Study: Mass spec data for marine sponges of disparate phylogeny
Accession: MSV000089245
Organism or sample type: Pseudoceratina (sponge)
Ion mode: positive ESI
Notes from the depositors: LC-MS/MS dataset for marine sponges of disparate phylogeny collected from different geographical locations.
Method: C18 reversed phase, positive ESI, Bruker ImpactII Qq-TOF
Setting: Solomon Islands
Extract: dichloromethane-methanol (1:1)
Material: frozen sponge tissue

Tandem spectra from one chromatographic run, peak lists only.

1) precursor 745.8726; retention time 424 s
86.0967; 21
87.1037; 3
278.8843; 4
292.8812; 5
294.8791; 10
296.8771; 4
350.9656; 7
378.9992; 13
380.9995; 30
382.0031; 4
382.9980; 11
404.9812; 12
406.9794; 29
407.9826; 4
408.9772; 11
433.9904; 6
447.9874; 4
449.9851; 10
451.9835; 4
741.8764; 4
743.8746; 76
745.8732; 100

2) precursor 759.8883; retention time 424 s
292.8809; 8
294.8787; 12
362.9833; 6
364.9810; 13
374.9344; 9
376.9323; 13
382.0764; 6
384.0749; 5
393.0066; 7
395.0150; 16
397.0135; 5
418.9960; 10
420.9403; 10
420.9947; 23
422.9378; 16
422.9926; 8
448.0057; 11
462.0023; 9
464.0008; 21
465.9989; 7
757.8906; 65
759.8885; 100

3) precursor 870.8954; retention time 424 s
98.0712; 4
109.0636; 4
110.0712; 100
111.0739; 6
125.0825; 2
127.0976; 5
137.0821; 2
294.8787; 2
422.9378; 2
446.9657; 1
448.9641; 3
450.9624; 1
504.0247; 1
506.0227; 3
508.0213; 1
530.0035; 1
532.0010; 4
533.9987; 2
866.8987; 2
867.9019; 1
868.8973; 16
870.8950; 23

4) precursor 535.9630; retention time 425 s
84.0448; 14
98.0715; 8
109.0636; 6
110.0714; 100
127.0983; 11
153.0771; 98
154.0800; 8
206.0450; 8
262.8704; 22
264.8688; 42
266.8661; 17
278.8836; 8
292.8807; 34
294.8791; 56
296.8774; 26
347.9056; 7
366.0177; 20
367.0171; 37
368.0169; 21
385.1263; 44
386.1289; 10
533.9471; 7

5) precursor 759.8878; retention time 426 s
278.8830; 6
292.8807; 6
294.8789; 11
337.9572; 7
364.9804; 13
366.9781; 6
374.9335; 7
376.9312; 11
393.0074; 6
395.0138; 16
397.0133; 6
418.9963; 10
420.9393; 7
420.9944; 22
422.9368; 12
422.9922; 9
448.0051; 11
462.0020; 10
463.9998; 23
465.9986; 8
757.8889; 66
759.8871; 100

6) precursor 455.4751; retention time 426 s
98.0715; 16
110.0711; 100
111.0741; 6
127.0978; 8
167.1290; 8
227.9490; 5
240.9732; 9
242.9712; 8
286.0282; 10
287.0265; 5
291.8553; 7
292.8805; 36
294.8784; 74
295.8822; 6
296.8769; 31
319.8757; 5
332.8582; 5
333.9259; 6
416.9633; 5
437.9655; 5
438.9643; 7
455.4749; 17

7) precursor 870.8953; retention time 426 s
98.0713; 3
109.0636; 4
110.0712; 100
111.0742; 6
125.0819; 2
127.0978; 4
137.0818; 3
294.8794; 1
422.9371; 2
446.9656; 1
448.9646; 3
450.9622; 1
504.0226; 1
506.0229; 2
530.0033; 2
532.0012; 4
533.9984; 2
575.0064; 1
866.8975; 1
867.9033; 1
868.8964; 16
870.8941; 22

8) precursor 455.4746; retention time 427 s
98.0711; 14
110.0711; 100
111.0739; 7
127.0979; 9
167.1288; 9
227.9489; 5
240.9731; 9
242.9706; 9
285.0276; 5
286.0276; 9
291.8541; 8
292.8802; 38
294.8782; 69
295.8813; 6
296.8762; 35
306.8770; 5
332.8576; 6
333.9251; 5
416.9636; 6
437.9627; 4
438.9625; 6
455.4743; 16

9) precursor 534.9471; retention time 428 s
97.0635; 8
98.0713; 7
110.0712; 100
127.0977; 10
153.0769; 43
198.9756; 5
200.9728; 7
262.8688; 7
264.8676; 12
278.8841; 8
292.8806; 11
294.8784; 23
296.8767; 9
367.0164; 9
385.1260; 11
523.9409; 5
524.9393; 10
525.9393; 9
531.9463; 6
532.9460; 30
533.4467; 13
534.9440; 59

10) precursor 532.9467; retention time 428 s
97.0633; 6
98.0709; 11
109.0630; 5
110.0711; 100
111.0742; 5
127.0975; 7
153.0769; 32
198.9744; 5
200.9729; 5
264.8676; 7
278.8840; 8
292.8812; 8
294.8788; 16
296.8756; 8
367.0166; 5
385.1253; 7
523.9413; 5
524.9401; 11
525.4418; 5
525.9390; 11
526.9373; 6
532.9464; 28

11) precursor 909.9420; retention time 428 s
98.0712; 15
110.0710; 100
111.0741; 5
122.0712; 5
127.0977; 14
167.1288; 13
222.1340; 3
223.1418; 4
333.9252; 2
378.9471; 3
414.9649; 3
416.9625; 5
422.9372; 3
459.9850; 3
461.9839; 8
463.9825; 3
488.0107; 4
545.0681; 2
571.0485; 4
905.9458; 3
907.9435; 24
909.9410; 35

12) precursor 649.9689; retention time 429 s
86.0964; 22
87.1027; 2
147.0676; 2
198.9750; 10
200.9726; 8
224.9900; 2
270.0487; 3
272.0463; 2
348.9676; 2
350.9644; 4
352.9626; 1
379.0012; 20
380.0042; 3
380.9992; 41
382.0030; 5
382.9971; 11
404.9798; 3
406.9780; 6
408.9771; 2
433.9890; 2
647.9697; 32
649.9677; 100

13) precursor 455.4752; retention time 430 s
98.0713; 16
110.0709; 100
111.0739; 5
127.0973; 7
167.1290; 7
225.9499; 5
240.9726; 9
242.9707; 8
273.0377; 5
285.0284; 5
286.0274; 9
287.0262; 5
291.8546; 7
292.8802; 38
294.8781; 72
295.8810; 6
296.8766; 29
416.9634; 5
437.9656; 5
438.9645; 6
439.9622; 5
455.4735; 17

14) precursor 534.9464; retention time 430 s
97.0634; 7
98.0710; 8
109.0631; 6
110.0713; 100
111.0745; 5
127.0977; 10
153.0771; 33
198.9749; 6
200.9732; 5
264.8684; 7
278.8826; 9
292.8817; 7
294.8790; 13
296.8764; 6
367.0178; 8
385.1258; 6
524.9393; 10
525.4402; 5
525.9379; 12
526.9372; 5
532.9451; 30
534.9443; 51

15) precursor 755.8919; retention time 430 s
236.9904; 11
276.8853; 56
278.8832; 57
280.8817; 10
292.8801; 10
294.8777; 11
334.9513; 12
335.9589; 99
336.9560; 14
337.9569; 100
339.9546; 16
393.0149; 15
395.0144; 15
418.9960; 21
420.9383; 27
420.9941; 21
422.9371; 28
446.0068; 11
448.0047; 10
462.0016; 35
464.0001; 34
755.8904; 72

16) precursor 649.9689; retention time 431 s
86.0964; 18
87.1025; 2
147.0678; 2
198.9749; 9
200.9730; 7
224.9905; 2
226.9888; 1
270.0488; 2
272.0469; 2
348.9666; 2
350.9648; 4
352.9626; 1
379.0011; 19
380.0042; 3
380.9989; 37
382.0021; 5
382.9972; 11
404.9807; 3
406.9785; 7
408.9764; 2
647.9701; 32
649.9680; 100

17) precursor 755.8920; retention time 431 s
236.9909; 11
276.8856; 54
278.8833; 52
292.8802; 10
294.8781; 12
334.9514; 12
335.9593; 97
336.9574; 14
337.9571; 100
339.9556; 15
387.9180; 9
389.9162; 10
393.0155; 14
395.0148; 12
418.9964; 19
420.9388; 30
420.9933; 17
422.9368; 27
448.0049; 9
462.0021; 29
464.0000; 31
755.8917; 62

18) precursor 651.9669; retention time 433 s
86.0965; 21
87.1026; 2
147.0676; 2
198.9750; 8
200.9730; 10
226.9880; 2
270.0486; 2
272.0468; 2
350.9650; 5
352.9631; 2
379.0013; 11
380.0041; 3
380.9991; 43
382.0022; 6
382.9971; 21
384.0006; 3
404.9806; 2
406.9785; 7
408.9765; 3
648.9729; 8
649.9684; 98
651.9667; 100

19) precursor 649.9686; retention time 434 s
86.0966; 26
87.1029; 3
147.0679; 2
198.9752; 13
200.9731; 10
224.9907; 2
226.9890; 2
270.0488; 3
272.0470; 2
348.9671; 3
350.9652; 6
352.9632; 2
379.0015; 27
380.0045; 4
380.9995; 50
382.0028; 7
382.9976; 16
404.9809; 4
406.9790; 9
408.9772; 3
647.9699; 41
649.9688; 100

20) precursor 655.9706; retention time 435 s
86.0966; 12
87.1018; 2
147.0680; 1
198.9754; 1
200.9734; 10
201.9766; 2
226.9889; 2
272.0471; 2
352.9639; 3
380.9997; 7
382.0030; 7
382.9978; 31
384.0010; 8
406.9788; 1
407.9828; 1
408.9776; 5
409.9802; 1
651.9667; 7
652.9697; 61
653.9654; 100
655.9702; 4

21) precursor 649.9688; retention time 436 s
86.0965; 25
87.1028; 3
147.0677; 2
198.9751; 12
200.9731; 9
224.9906; 2
270.0488; 3
272.0467; 2
348.9669; 3
350.9651; 6
352.9631; 2
379.0015; 26
380.0045; 4
380.9993; 48
382.0024; 7
382.9974; 15
384.0007; 2
404.9804; 4
406.9787; 9
408.9767; 3
647.9701; 42
649.9689; 100

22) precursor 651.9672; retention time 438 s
86.0965; 25
87.1027; 3
147.0680; 2
198.9751; 10
200.9730; 12
226.9887; 2
270.0486; 3
272.0468; 3
350.9650; 6
352.9634; 3
379.0013; 14
380.0046; 3
380.9993; 49
382.0026; 8
382.9974; 25
384.0008; 3
404.9810; 2
406.9786; 9
408.9767; 4
648.9725; 8
649.9682; 98
651.9664; 100

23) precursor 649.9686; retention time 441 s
86.0964; 24
87.1026; 2
147.0675; 2
198.9749; 11
200.9728; 8
224.9904; 2
226.9888; 1
270.0485; 2
272.0463; 2
348.9667; 2
350.9646; 5
352.9629; 2
379.0008; 22
380.0040; 3
380.9987; 43
382.0022; 6
382.9969; 14
404.9801; 4
406.9784; 8
408.9766; 2
647.9691; 32
649.9672; 100

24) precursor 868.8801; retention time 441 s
95.0602; 100
96.0639; 5
110.0711; 15
112.0868; 36
138.0657; 68
139.0692; 4
262.8698; 5
264.8679; 11
266.8654; 4
278.8834; 5
292.8810; 4
294.8781; 9
422.9370; 7
446.9482; 5
504.0047; 7
527.9871; 13
529.9852; 30
530.9883; 6
531.9833; 11
864.8817; 4
866.8795; 37
868.8779; 56

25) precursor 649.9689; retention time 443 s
86.0965; 20
87.1031; 2
147.0675; 2
198.9750; 9
200.9729; 8
224.9907; 1
270.0483; 2
272.0466; 2
348.9667; 2
350.9649; 4
352.9633; 1
379.0011; 20
380.0052; 3
380.9990; 37
382.0025; 5
382.9969; 11
384.0003; 1
404.9808; 3
406.9786; 6
408.9767; 2
647.9696; 33
649.9680; 100

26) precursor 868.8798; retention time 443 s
95.0604; 100
96.0636; 5
110.0711; 23
112.0869; 37
138.0660; 71
139.0689; 5
262.8702; 4
264.8675; 10
266.8656; 4
278.8838; 5
292.8813; 4
294.8786; 9
422.9368; 7
446.9492; 6
502.0085; 4
504.0058; 8
527.9877; 14
529.9855; 31
530.9885; 6
531.9835; 14
866.8812; 40
868.8789; 61

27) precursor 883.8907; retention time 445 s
98.0713; 3
109.0634; 6
110.0712; 100
111.0740; 5
127.0978; 5
153.0769; 7
294.8791; 2
420.9393; 1
422.9379; 3
459.9612; 2
461.9595; 4
463.9583; 1
517.0184; 2
519.0175; 4
542.9982; 3
544.9965; 6
546.9955; 2
588.0024; 1
879.8938; 3
880.8971; 2
881.8925; 22
883.8904; 33

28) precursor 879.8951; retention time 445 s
96.0560; 1
97.0632; 1
98.0714; 3
109.0634; 5
110.0712; 100
111.0742; 4
127.0977; 5
151.0613; 1
153.0770; 7
292.8804; 2
294.8786; 1
420.9398; 3
422.9375; 3
459.9616; 3
461.9602; 3
517.0193; 3
519.0176; 3
542.9986; 5
544.9966; 5
586.0052; 1
588.0034; 1
879.8939; 10

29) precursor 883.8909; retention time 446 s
98.0713; 4
109.0634; 7
110.0712; 100
111.0741; 7
127.0978; 6
153.0770; 9
294.8793; 2
420.9396; 2
422.9376; 4
459.9617; 2
461.9597; 4
463.9580; 2
517.0187; 2
519.0176; 5
521.0158; 2
542.9994; 3
544.9972; 7
546.9952; 3
588.0037; 2
879.8948; 3
881.8925; 24
883.8906; 34

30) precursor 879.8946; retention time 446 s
96.0557; 1
98.0712; 3
109.0634; 5
110.0712; 100
111.0741; 3
127.0978; 5
153.0769; 8
292.8808; 1
294.8787; 2
420.9393; 2
422.9379; 3
459.9613; 3
461.9593; 3
517.0196; 3
519.0173; 3
542.9985; 4
544.9968; 5
586.0053; 1
588.0027; 1
879.8937; 10

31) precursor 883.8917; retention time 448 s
98.0712; 4
109.0635; 7
110.0712; 100
111.0741; 7
127.0978; 6
153.0769; 9
294.8790; 2
420.9398; 2
422.9375; 4
424.9359; 2
459.9612; 2
461.9595; 5
463.9579; 2
517.0189; 2
519.0177; 5
521.0158; 2
542.9988; 3
544.9971; 7
546.9954; 3
879.8942; 3
881.8919; 22
883.8902; 32

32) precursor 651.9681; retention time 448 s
86.0965; 22
87.1035; 3
110.0715; 2
147.0683; 2
198.9759; 8
200.9735; 10
270.0496; 2
272.0473; 2
350.9641; 4
352.9631; 2
379.0019; 10
380.0040; 3
380.9995; 40
382.0026; 5
382.9981; 18
384.0020; 3
404.9809; 3
406.9789; 6
408.9778; 3
648.9756; 6
649.9684; 97
651.9666; 100

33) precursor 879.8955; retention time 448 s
96.0554; 1
98.0712; 3
109.0631; 5
110.0711; 100
111.0743; 4
127.0975; 5
153.0768; 7
292.8808; 1
294.8788; 2
420.9395; 3
422.9373; 3
459.9614; 3
461.9594; 3
517.0192; 3
519.0178; 3
542.9980; 5
544.9960; 5
586.0045; 1
588.0032; 1
879.8927; 10

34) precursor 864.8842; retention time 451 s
95.0600; 5
98.0704; 3
109.0630; 3
110.0712; 100
111.0741; 4
112.0860; 2
127.0978; 5
137.0821; 2
138.0659; 4
153.0767; 3
276.8867; 2
292.8806; 4
294.8781; 5
420.9397; 3
422.9373; 5
444.9503; 5
446.9491; 5
502.0076; 4
504.0065; 5
527.9870; 9
529.9850; 9
864.8826; 9

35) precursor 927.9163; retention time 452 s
80.0497; 2
110.0711; 17
122.0710; 100
123.0740; 5
124.0503; 19
139.0970; 5
165.0768; 8
294.8782; 2
554.9960; 2
556.9966; 5
558.9925; 2
893.8926; 3
895.8867; 4
897.8779; 4
925.9141; 7
927.9123; 11

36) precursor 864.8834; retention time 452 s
95.0603; 4
96.0555; 2
98.0710; 3
109.0633; 2
110.0711; 100
111.0733; 4
112.0863; 2
127.0979; 3
137.0816; 3
138.0659; 3
153.0769; 2
292.8802; 3
294.8790; 4
420.9391; 4
422.9380; 4
444.9482; 3
446.9501; 4
502.0093; 3
504.0052; 4
527.9874; 7
529.9852; 9
864.8825; 9

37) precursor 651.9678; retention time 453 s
86.0965; 21
110.0719; 5
196.1710; 6
198.9745; 9
200.9733; 10
350.9641; 6
379.0013; 14
380.9992; 46
382.0045; 5
382.9968; 22
406.9795; 8
648.9739; 6
649.9679; 95
651.9663; 100

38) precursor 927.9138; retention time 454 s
80.0495; 3
110.0712; 24
122.0711; 100
123.0747; 7
124.0504; 28
139.0979; 3
165.0770; 9
294.8774; 4
422.9363; 3
556.9971; 5
893.8898; 3
895.8828; 6
897.8813; 4
925.9164; 7
927.9125; 9

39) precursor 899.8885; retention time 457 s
96.0557; 7
97.0635; 54
98.0686; 4
109.0634; 100
110.0710; 49
111.0760; 5
124.0869; 2
125.0821; 6
126.0899; 14
127.0965; 4
153.0769; 14
154.0838; 8
167.0923; 2
181.1084; 3
183.0872; 3
278.8832; 2
422.9365; 2
600.9999; 2
895.8966; 4
896.8942; 3
897.8888; 29
899.8864; 36

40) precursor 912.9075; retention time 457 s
109.0631; 4
110.0711; 100
111.0740; 6
122.0711; 16
124.0504; 9
124.0862; 4
137.0823; 4
153.0774; 6
294.8804; 4
422.9378; 5
490.9734; 4
548.0292; 4
574.0116; 6
909.9075; 3
910.9072; 14
912.9060; 23

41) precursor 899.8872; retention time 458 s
96.0555; 7
97.0635; 55
98.0708; 3
109.0635; 100
110.0709; 49
111.0772; 4
125.0824; 5
126.0900; 15
127.0973; 6
153.0775; 16
154.0847; 7
183.0871; 3
294.8786; 2
389.9168; 3
422.9377; 3
601.0005; 3
895.8920; 5
896.8950; 3
897.8882; 28
899.8853; 40

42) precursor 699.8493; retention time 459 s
84.0443; 20
113.0344; 6
197.9676; 16
199.9653; 11
268.9680; 14
270.9659; 9
276.8857; 50
278.8836; 73
280.8822; 19
347.8865; 8
349.8849; 12
361.9201; 8
376.9135; 10
376.9488; 6
378.9113; 15
378.9469; 7
404.9448; 39
406.9426; 62
407.9456; 7
408.9401; 16
697.8492; 23
699.8477; 100

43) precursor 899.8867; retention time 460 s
96.0560; 8
97.0636; 55
98.0703; 4
109.0634; 100
110.0710; 47
111.0769; 4
125.0823; 6
126.0901; 13
127.0974; 5
153.0774; 12
154.0848; 7
183.0871; 2
422.9371; 2
895.8923; 3
897.8878; 20
899.8856; 28

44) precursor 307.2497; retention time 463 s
98.0712; 3
110.0713; 100
111.0744; 5
305.2333; 9
307.2494; 53

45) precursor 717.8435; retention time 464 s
72.0811; 6
110.0712; 5
276.8846; 7
278.8834; 31
280.8815; 16
292.8811; 19
294.8788; 42
296.8767; 17
352.9680; 7
366.9848; 8
368.9824; 5
376.9491; 6
378.9125; 5
378.9471; 13
380.9459; 7
406.9430; 18
407.9452; 5
408.9409; 11
713.8571; 5
714.8624; 6
715.8525; 79
717.8450; 100

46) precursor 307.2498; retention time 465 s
98.0713; 4
110.0712; 100
111.0741; 5
305.2336; 3
307.2491; 55

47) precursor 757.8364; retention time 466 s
84.0445; 23
110.0708; 14
291.8974; 20
292.8810; 75
293.8940; 18
294.8788; 75
296.0161; 10
296.8764; 14
330.8599; 10
332.8577; 12
350.9524; 14
374.9343; 100
375.9370; 13
376.9322; 100
377.9344; 11
378.9292; 17
387.9174; 19
389.9153; 19
420.9392; 68
422.9380; 66
424.9348; 12
757.8339; 40

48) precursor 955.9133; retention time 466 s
109.0640; 5
110.0712; 99
111.0765; 7
148.0744; 2
202.0848; 2
203.0925; 13
204.0983; 3
205.1082; 100
206.1110; 11
468.9674; 2
526.0290; 3
552.0086; 2
553.0135; 2
866.9034; 2
890.9016; 2
935.9041; 4
937.9022; 5
939.8967; 3
951.9168; 3
952.9168; 2
953.9135; 20
955.9110; 26

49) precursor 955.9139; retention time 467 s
109.0634; 5
110.0713; 100
111.0767; 7
148.0745; 2
202.0845; 2
203.0928; 13
204.0986; 3
205.1083; 100
206.0445; 2
206.1116; 10
526.0284; 3
552.0073; 2
888.9017; 2
890.9016; 3
892.9008; 2
935.9044; 5
937.9014; 8
938.9058; 2
939.9011; 5
951.9159; 3
953.9136; 18
955.9127; 28

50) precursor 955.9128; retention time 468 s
109.0637; 5
110.0713; 100
111.0767; 7
148.0745; 2
202.0847; 2
203.0927; 12
204.0981; 3
205.1084; 98
206.1111; 10
526.0289; 4
552.0092; 2
888.9031; 2
890.9027; 3
892.9008; 2
935.9029; 5
936.9064; 2
937.9019; 8
938.9038; 2
939.8995; 5
951.9166; 3
953.9137; 18
955.9119; 27

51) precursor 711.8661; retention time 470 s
72.0811; 10
84.0443; 25
197.9674; 21
268.9677; 13
276.8860; 100
278.8836; 98
280.8819; 15
292.8807; 24
294.8792; 15
307.9282; 16
309.9258; 16
347.8873; 13
349.8842; 12
364.9858; 14
366.9843; 16
376.9135; 17
378.9112; 16
390.9649; 11
404.9445; 77
406.9425; 75
408.9400; 12
711.8655; 66

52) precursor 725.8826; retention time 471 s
86.0963; 53
87.1036; 7
270.0493; 8
276.8851; 17
278.8831; 14
280.8831; 7
321.9438; 16
323.9409; 12
348.9678; 11
350.9643; 10
364.9844; 7
379.0016; 97
380.0055; 10
380.9993; 100
382.0031; 12
382.9975; 11
404.9818; 13
406.9791; 15
722.8415; 7
725.8824; 76

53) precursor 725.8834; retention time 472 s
86.0965; 48
276.8864; 16
278.8831; 20
280.8827; 10
296.8784; 10
321.9432; 13
323.9426; 13
348.9673; 12
350.9642; 11
379.0017; 96
380.0042; 14
380.9996; 100
382.0033; 12
382.9972; 11
404.9808; 13
406.9796; 15
722.8413; 9
725.8807; 87

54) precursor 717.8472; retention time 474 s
84.0445; 27
197.9671; 17
199.9655; 16
276.8859; 25
278.8839; 84
279.8869; 8
280.8817; 39
292.8805; 25
294.8787; 57
296.8765; 22
332.8586; 8
352.9672; 7
361.9215; 13
378.9462; 12
389.9168; 13
406.9426; 18
408.9388; 13
420.9390; 7
422.9368; 22
424.9363; 8
715.8513; 77
717.8445; 100

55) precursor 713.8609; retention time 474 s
84.0445; 33
197.9672; 25
199.9652; 12
276.8856; 89
278.8836; 100
280.8814; 18
292.8806; 53
294.8785; 55
296.8778; 9
332.8582; 9
359.9221; 13
361.9200; 13
366.9834; 9
376.9495; 11
387.9182; 10
389.9160; 12
404.9443; 25
406.9426; 36
420.9390; 20
422.9368; 21
711.8658; 17
713.8588; 83

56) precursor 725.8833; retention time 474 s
86.0966; 54
276.8860; 19
278.8833; 20
280.8813; 10
321.9445; 15
323.9413; 13
348.9672; 15
350.9661; 10
379.0017; 100
380.0054; 11
380.9989; 100
382.0020; 11
382.9970; 13
404.9811; 16
406.9778; 16
725.8790; 86

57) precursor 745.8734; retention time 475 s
86.0964; 36
87.1031; 3
292.8804; 7
294.8789; 19
296.8763; 7
337.9583; 3
348.9674; 3
350.9648; 9
379.0014; 27
380.0041; 5
380.9994; 64
382.0031; 9
382.9975; 26
384.0010; 3
404.9811; 10
406.9789; 26
407.9833; 4
408.9775; 11
433.9895; 7
741.8781; 4
743.8743; 65
745.8721; 100

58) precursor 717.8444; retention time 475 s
84.0445; 25
197.9673; 15
199.9658; 16
276.8864; 32
278.8838; 86
279.8864; 6
280.8814; 34
292.8803; 28
294.8790; 62
296.8769; 29
319.8745; 7
332.8570; 9
361.9208; 12
378.9487; 13
389.9156; 14
406.9426; 14
408.9409; 8
420.9382; 9
422.9376; 24
424.9354; 12
715.8489; 68
717.8434; 100

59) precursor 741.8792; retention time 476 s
86.0964; 52
110.0712; 6
278.8831; 9
292.8806; 24
294.8781; 35
335.9589; 9
337.9582; 14
348.9665; 14
350.9641; 13
379.0016; 90
380.0052; 11
380.9998; 100
382.0021; 9
382.9979; 14
404.9815; 35
406.9421; 9
406.9794; 39
407.9811; 6
408.9780; 8
431.9916; 11
433.9887; 11
741.8793; 79

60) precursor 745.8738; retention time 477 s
86.0966; 36
87.1028; 4
292.8815; 8
294.8789; 20
296.8767; 8
337.9576; 5
348.9672; 4
350.9651; 8
379.0016; 27
380.0049; 5
380.9997; 66
382.0025; 10
382.9978; 26
404.9811; 12
406.9441; 4
406.9796; 26
407.9817; 4
408.9772; 10
433.9903; 8
742.8834; 4
743.8752; 65
745.8726; 100
